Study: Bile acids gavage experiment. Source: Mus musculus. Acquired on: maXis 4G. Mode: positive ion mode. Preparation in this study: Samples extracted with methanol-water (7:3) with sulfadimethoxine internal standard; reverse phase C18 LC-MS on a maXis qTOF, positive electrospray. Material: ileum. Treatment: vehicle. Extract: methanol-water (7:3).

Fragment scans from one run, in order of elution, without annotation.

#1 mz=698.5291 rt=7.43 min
346.268(1.00)  375.250(0.25)  347.274(0.21)
376.249(0.04)  348.277(0.03)  345.234(0.02)

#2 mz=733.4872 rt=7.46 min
377.256(1.00)  376.252(0.84)  261.221(0.68)
184.074(0.58)  375.250(0.53)  409.187(0.51)
378.256(0.39)  353.268(0.29)  411.185(0.21)
262.222(0.20)  335.258(0.19)  243.206(0.18)
354.270(0.17)  313.098(0.16)  382.230(0.15)
381.730(0.13)  381.230(0.12)  381.189(0.08)
177.165(0.08)  341.109(0.08)  187.147(0.08)
410.186(0.08)

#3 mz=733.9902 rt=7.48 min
184.072(1.00)  382.236(0.20)  409.194(0.18)
261.217(0.17)  375.257(0.17)  353.263(0.16)
376.255(0.15)  377.247(0.10)  313.093(0.10)
410.192(0.10)  383.242(0.09)  381.223(0.08)
381.731(0.08)  381.196(0.08)  383.167(0.08)
185.078(0.07)  299.072(0.07)  131.082(0.06)
378.260(0.06)  379.173(0.06)  431.235(0.05)
291.102(0.05)

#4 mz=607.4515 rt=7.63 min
607.449(1.00)  337.226(0.49)  165.088(0.17)
293.199(0.10)  341.301(0.09)  120.083(0.08)
223.090(0.08)  121.098(0.07)  280.236(0.07)
353.198(0.07)  111.120(0.06)  338.235(0.06)
227.053(0.05)  279.182(0.05)  573.143(0.05)
252.098(0.05)

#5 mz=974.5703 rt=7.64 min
341.303(1.00)  421.268(0.48)  526.312(0.45)
527.314(0.35)  342.309(0.26)  508.295(0.20)
106.050(0.14)  422.273(0.14)  237.217(0.09)
88.037(0.09)  155.010(0.08)  260.052(0.08)
321.187(0.08)  354.292(0.08)  260.019(0.08)
321.137(0.07)  509.286(0.07)  343.317(0.07)
527.178(0.06)  205.107(0.06)  538.209(0.06)
164.077(0.06)

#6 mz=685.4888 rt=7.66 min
352.252(1.00)  385.185(0.94)  353.253(0.70)
351.248(0.46)  237.219(0.46)  387.180(0.38)
311.259(0.30)  354.255(0.27)  329.266(0.24)
386.190(0.20)  238.224(0.15)  219.210(0.14)
357.227(0.13)  388.184(0.13)  357.726(0.13)
358.228(0.12)  358.719(0.08)  255.232(0.08)
245.033(0.07)  312.256(0.06)  389.180(0.05)
382.175(0.04)

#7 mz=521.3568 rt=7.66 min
237.220(1.00)  385.184(0.94)  387.182(0.45)
184.073(0.42)  219.210(0.34)  341.303(0.29)
95.086(0.29)  135.115(0.25)  311.256(0.25)
245.032(0.24)  273.059(0.23)  388.183(0.22)
386.193(0.22)  231.013(0.21)  137.134(0.18)
123.115(0.17)  121.103(0.16)  149.135(0.14)
233.011(0.13)  155.008(0.12)  238.221(0.12)
259.044(0.12)

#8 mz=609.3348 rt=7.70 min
609.335(1.00)  279.113(0.17)  607.446(0.09)
177.127(0.09)  151.077(0.09)  338.232(0.08)
214.969(0.08)  311.253(0.07)  299.138(0.07)
155.010(0.06)  275.122(0.06)  171.120(0.06)
232.928(0.06)  341.301(0.06)  281.047(0.06)
120.086(0.06)  164.083(0.05)

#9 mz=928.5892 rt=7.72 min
341.303(1.00)  526.309(0.40)  421.266(0.32)
342.305(0.21)  508.298(0.16)  106.049(0.15)
527.313(0.10)  422.273(0.08)  155.009(0.07)
88.040(0.07)  354.296(0.06)  509.310(0.04)
260.052(0.04)  510.296(0.03)  528.325(0.03)
173.022(0.03)  343.309(0.03)  186.016(0.02)
267.263(0.02)  207.995(0.02)

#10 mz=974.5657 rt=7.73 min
570.273(1.00)  526.309(0.65)  341.303(0.62)
571.277(0.46)  508.300(0.24)  342.307(0.20)
421.259(0.18)  422.271(0.16)  527.320(0.15)
106.052(0.14)  483.242(0.13)  260.054(0.12)
425.265(0.10)  548.305(0.09)  528.318(0.09)
509.317(0.08)  263.231(0.08)  155.009(0.07)
287.125(0.07)  484.258(0.07)  572.281(0.06)
512.208(0.06)

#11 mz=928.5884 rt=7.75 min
341.301(1.00)  526.312(0.60)  421.268(0.38)
342.307(0.26)  508.301(0.25)  527.315(0.14)
354.295(0.12)  260.051(0.11)  106.051(0.11)
422.271(0.10)  509.306(0.05)  88.040(0.04)
155.008(0.04)  343.307(0.03)  528.314(0.03)
242.041(0.03)  267.267(0.02)

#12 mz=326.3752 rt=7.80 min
326.375(1.00)  186.220(0.65)  187.224(0.09)
184.205(0.09)  185.210(0.02)  105.069(0.02)

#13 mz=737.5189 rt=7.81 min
378.267(1.00)  379.270(0.76)  383.240(0.66)
377.263(0.50)  184.073(0.47)  383.742(0.30)
263.234(0.27)  384.241(0.26)  380.273(0.22)
411.201(0.16)  425.211(0.11)  264.238(0.10)
384.743(0.09)  337.268(0.09)  412.203(0.08)
735.567(0.07)  382.243(0.07)  163.148(0.06)
252.138(0.06)  409.182(0.06)  185.073(0.05)
413.196(0.05)

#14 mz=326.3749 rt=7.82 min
186.220(1.00)  326.375(0.99)  184.205(0.18)
187.221(0.09)  160.093(0.02)

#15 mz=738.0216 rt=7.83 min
184.072(1.00)  263.234(0.36)  378.264(0.29)
377.267(0.23)  379.266(0.21)  337.270(0.18)
383.243(0.15)  313.091(0.14)  411.202(0.14)
380.270(0.13)  185.076(0.12)  264.235(0.10)
383.739(0.10)  385.183(0.10)  412.199(0.08)
413.205(0.08)  381.231(0.08)  734.565(0.07)
165.160(0.06)  355.282(0.06)  384.244(0.06)
184.046(0.06)

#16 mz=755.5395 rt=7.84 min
401.263(1.00)  377.263(0.29)  402.266(0.24)
378.266(0.08)  403.268(0.03)

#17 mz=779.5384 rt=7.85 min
401.262(1.00)  425.265(0.50)  402.268(0.32)
182.081(0.25)  425.211(0.20)  426.266(0.18)
184.070(0.15)  426.217(0.09)  136.074(0.09)
377.261(0.06)  183.086(0.05)  378.260(0.04)
337.281(0.04)  313.268(0.04)  421.324(0.04)
420.310(0.04)  355.262(0.03)  299.261(0.03)
169.033(0.03)  428.266(0.03)  403.265(0.03)
427.278(0.03)

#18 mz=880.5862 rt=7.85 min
341.302(1.00)  421.268(0.39)  526.310(0.38)
342.304(0.26)  508.303(0.17)  106.049(0.14)
354.299(0.10)  260.051(0.09)  527.314(0.08)
155.011(0.07)  422.269(0.07)  509.303(0.05)
173.021(0.04)  267.264(0.04)  88.039(0.04)
343.307(0.04)  242.040(0.02)  528.321(0.02)

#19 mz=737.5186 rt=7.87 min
378.266(1.00)  379.270(0.79)  377.264(0.64)
263.235(0.55)  411.200(0.45)  380.272(0.22)
337.271(0.19)  383.241(0.17)  413.200(0.17)
245.226(0.15)  184.072(0.13)  412.204(0.12)
264.239(0.12)  384.240(0.11)  383.742(0.11)
313.094(0.06)  383.210(0.05)  123.118(0.05)
246.225(0.05)  408.205(0.05)  734.561(0.04)
315.087(0.04)

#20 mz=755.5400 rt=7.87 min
401.264(1.00)  377.266(0.36)  402.266(0.21)
378.272(0.08)  184.073(0.07)  403.268(0.04)

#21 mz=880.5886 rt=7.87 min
341.302(1.00)  526.312(0.39)  421.269(0.32)
342.307(0.25)  508.299(0.17)  106.050(0.11)
527.313(0.11)  155.011(0.10)  354.297(0.09)
509.304(0.07)  260.050(0.07)  422.273(0.06)
267.263(0.04)  88.040(0.03)  186.016(0.03)
343.304(0.03)  355.305(0.02)  173.017(0.02)

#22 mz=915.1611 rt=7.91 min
383.242(1.00)  263.234(0.51)  384.241(0.48)
411.202(0.46)  383.744(0.43)  560.382(0.31)
561.381(0.30)  413.200(0.24)  560.886(0.23)
384.743(0.22)  337.271(0.21)  245.224(0.16)
561.882(0.14)  412.202(0.13)  355.283(0.12)
385.242(0.12)  264.236(0.12)  414.200(0.07)
338.271(0.07)  562.377(0.07)  313.090(0.05)
385.741(0.04)

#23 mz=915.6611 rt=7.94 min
383.243(1.00)  411.202(0.80)  383.744(0.61)
263.235(0.55)  384.241(0.52)  413.204(0.41)
384.741(0.37)  412.207(0.33)  245.224(0.32)
560.384(0.31)  561.380(0.31)  337.269(0.23)
385.236(0.17)  560.891(0.17)  561.888(0.16)
355.282(0.15)  562.375(0.14)  414.200(0.14)
264.239(0.12)  265.248(0.11)  313.093(0.11)
338.279(0.09)

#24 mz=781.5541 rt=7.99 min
427.281(1.00)  428.285(0.31)  377.264(0.21)
184.074(0.12)  429.289(0.06)  378.266(0.04)

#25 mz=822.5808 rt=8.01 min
468.306(1.00)  377.259(0.21)  469.309(0.19)
469.225(0.17)  471.245(0.10)  471.340(0.08)
470.243(0.07)  250.115(0.05)  305.979(0.05)
183.038(0.05)  467.301(0.04)  488.298(0.04)
463.277(0.04)  424.216(0.04)  169.067(0.04)
285.957(0.04)  420.318(0.04)  453.234(0.04)
223.098(0.04)  342.302(0.04)  182.113(0.04)
123.041(0.04)

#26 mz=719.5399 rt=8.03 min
377.264(1.00)  365.263(0.22)  378.267(0.21)
366.269(0.06)  184.074(0.03)  379.273(0.02)

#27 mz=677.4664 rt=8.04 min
323.194(1.00)  324.197(0.26)  335.256(0.14)
377.263(0.10)  331.225(0.10)  332.225(0.10)
378.275(0.05)  321.239(0.04)  325.127(0.04)
325.201(0.04)  323.126(0.03)  379.267(0.03)
365.267(0.03)  265.158(0.02)  323.998(0.02)
351.266(0.02)  231.010(0.02)  113.064(0.02)
257.135(0.02)  379.212(0.02)  551.298(0.02)

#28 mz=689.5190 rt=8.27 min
355.269(1.00)  354.267(0.66)  356.272(0.40)
353.270(0.33)  265.252(0.12)  239.229(0.10)
313.267(0.10)  361.153(0.09)  333.248(0.08)
331.283(0.07)  357.145(0.07)  359.241(0.07)
461.243(0.06)  133.070(0.05)  357.266(0.05)
359.205(0.05)  205.034(0.05)  197.120(0.05)
183.111(0.05)  361.235(0.05)  140.066(0.05)
363.288(0.05)

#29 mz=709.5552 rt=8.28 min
353.263(1.00)  379.279(0.79)  354.266(0.19)
380.282(0.18)  355.271(0.03)  381.287(0.03)

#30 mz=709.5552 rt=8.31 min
353.263(1.00)  379.279(0.79)  354.267(0.22)
380.282(0.18)  355.268(0.03)  381.284(0.02)
